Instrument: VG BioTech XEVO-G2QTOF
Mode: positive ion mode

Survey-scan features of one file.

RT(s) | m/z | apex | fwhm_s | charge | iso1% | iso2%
56 | 204.086 | 9.1e2 | 5 | - | - | -
56 | 783.220 | 7.7e2 | 3 | - | - | -
56 | 124.039 | 7.3e2 | 3 | - | - | -
56 | 545.131 | 7.0e2 | 1 | - | - | -
56 | 705.192 | 5.6e2 | 2 | - | - | -
56 | 128.041 | 5.4e2 | 3 | - | - | -
56 | 361.132 | 4.9e2 | 2 | - | - | -
56 | 223.061 | 4.1e2 | 1 | - | - | -
56 | 458.195 | 4.0e2 | 1 | - | - | -
56 | 306.007 | 3.9e2 | 1 | - | - | -
56 | 441.099 | 9.7e2 | 3 | - | - | -
56 | 229.155 | 7.7e2 | 1 | - | - | -
56 | 652.220 | 5.8e2 | 2 | - | - | -
56 | 363.072 | 4.6e2 | 1 | - | - | -
56 | 685.238 | 4.5e2 | 1 | - | - | -
56 | 883.266 | 4.3e2 | 0 | - | - | -
56 | 153.074 | 4.2e2 | 2 | - | - | -
56 | 476.152 | 3.8e2 | 2 | - | - | -
57 | 414.043 | 9.4e2 | 4 | - | - | -
57 | 99.044 | 8.0e2 | 3 | - | - | -
57 | 652.228 | 6.5e2 | 1 | - | - | -
57 | 351.068 | 5.5e2 | 2 | - | - | -
57 | 379.170 | 3.7e2 | 2 | - | - | -
57 | 245.083 | 7.6e2 | 1 | - | - | -
57 | 363.060 | 3.9e2 | 1 | - | - | -
57 | 559.086 | 3.7e2 | 1 | - | - | -
57 | 109.028 | 1.1e3 | 3 | - | - | -
57 | 705.176 | 9.0e2 | 1 | - | - | -
57 | 424.141 | 3.9e2 | 2 | - | - | -
57 | 263.094 | 6.9e2 | 1 | - | - | -
57 | 505.176 | 6.7e2 | 3 | - | - | -
57 | 271.079 | 6.6e2 | 2 | - | - | -
57 | 491.174 | 4.3e2 | 2 | - | - | -
57 | 294.002 | 6.7e2 | 3 | - | - | -
57 | 307.078 | 6.0e2 | 1 | - | - | -
57 | 259.080 | 4.6e2 | 2 | - | - | -
57 | 476.159 | 4.1e2 | 1 | - | - | -
57 | 229.153 | 9.8e2 | 2 | - | - | -
57 | 370.081 | 8.8e2 | 3 | 1 | 25 | -
57 | 129.017 | 6.8e2 | 3 | - | - | -
57 | 187.107 | 5.6e2 | 2 | - | - | -
57 | 345.123 | 5.2e2 | 1 | - | - | -
57 | 215.138 | 4.2e2 | 3 | - | - | -
57 | 206.101 | 4.1e2 | 2 | - | - | -
57 | 175.106 | 4.0e2 | 3 | - | - | -
57 | 442.156 | 1.0e3 | 2 | - | - | -
57 | 541.641 | 9.6e2 | 2 | 2 | 48 | -
57 | 226.070 | 8.7e2 | 3 | - | - | -
57 | 172.096 | 5.7e2 | 3 | - | - | -
57 | 345.129 | 5.5e2 | 1 | - | - | -
57 | 186.075 | 3.8e2 | 1 | - | - | -
57 | 348.069 | 1.1e3 | 3 | - | - | -
57 | 326.115 | 8.6e2 | 3 | - | - | -
57 | 225.010 | 6.0e2 | 1 | - | - | -
57 | 162.074 | 4.2e2 | 1 | - | - | -
57 | 713.207 | 3.8e2 | 2 | - | - | -
58 | 426.159 | 8.3e2 | 2 | 1 | 16 | -
58 | 337.087 | 7.6e2 | 2 | - | - | -
58 | 883.255 | 7.2e2 | 1 | - | - | -
58 | 160.106 | 5.8e2 | 2 | - | - | -
58 | 150.076 | 4.3e2 | 3 | - | - | -
58 | 332.139 | 3.8e2 | 1 | - | - | -
58 | 384.078 | 7.3e2 | 2 | - | - | -
58 | 115.038 | 7.0e2 | 3 | - | - | -
58 | 149.063 | 4.9e2 | 2 | - | - | -
58 | 332.132 | 4.1e2 | 1 | - | - | -
58 | 306.006 | 4.0e2 | 1 | - | - | -
58 | 307.087 | 1.1e3 | 1 | - | - | -
58 | 523.187 | 9.4e2 | 1 | - | - | -
58 | 837.127 | 7.1e2 | 3 | - | - | -
58 | 174.112 | 5.9e2 | 2 | - | - | -
58 | 247.059 | 3.8e2 | 0 | - | - | -
58 | 836.131 | 6.4e2 | 4 | - | - | -
58 | 397.039 | 5.9e2 | 2 | - | - | -
58 | 130.086 | 5.1e2 | 3 | - | - | -
58 | 384.084 | 8.4e2 | 2 | - | - | -
58 | 558.086 | 8.7e2 | 1 | - | - | -
58 | 576.090 | 8.2e2 | 2 | - | - | -
58 | 307.096 | 5.4e2 | 3 | - | - | -
58 | 241.152 | 4.8e2 | 2 | - | - | -
58 | 664.106 | 4.7e2 | 2 | 1 | 22 | -
58 | 142.085 | 8.0e2 | 3 | - | - | -
58 | 664.116 | 5.2e2 | 2 | - | - | -
58 | 410.015 | 3.9e2 | 2 | - | - | -
58 | 650.204 | 1.0e3 | 1 | - | - | -
58 | 174.075 | 9.0e2 | 2 | - | - | -
58 | 335.072 | 8.4e2 | 3 | - | - | -
58 | 276.999 | 3.9e2 | 0 | - | - | -
59 | 300.046 | 5.5e2 | 1 | - | - | -
59 | 541.147 | 7.3e2 | 1 | 1 | 39 | -
59 | 343.120 | 6.2e2 | 1 | - | - | -
59 | 139.040 | 4.7e2 | 1 | - | - | -
59 | 168.989 | 3.8e2 | 2 | - | - | -
59 | 302.063 | 8.8e2 | 5 | - | - | -
59 | 837.137 | 5.2e2 | 1 | - | - | -
59 | 311.084 | 3.9e2 | 1 | - | - | -
59 | 256.128 | 5.2e2 | 1 | - | - | -
59 | 290.083 | 4.2e2 | 2 | - | - | -
59 | 263.017 | 1.0e3 | 3 | - | - | -
59 | 129.053 | 5.6e2 | 2 | - | - | -
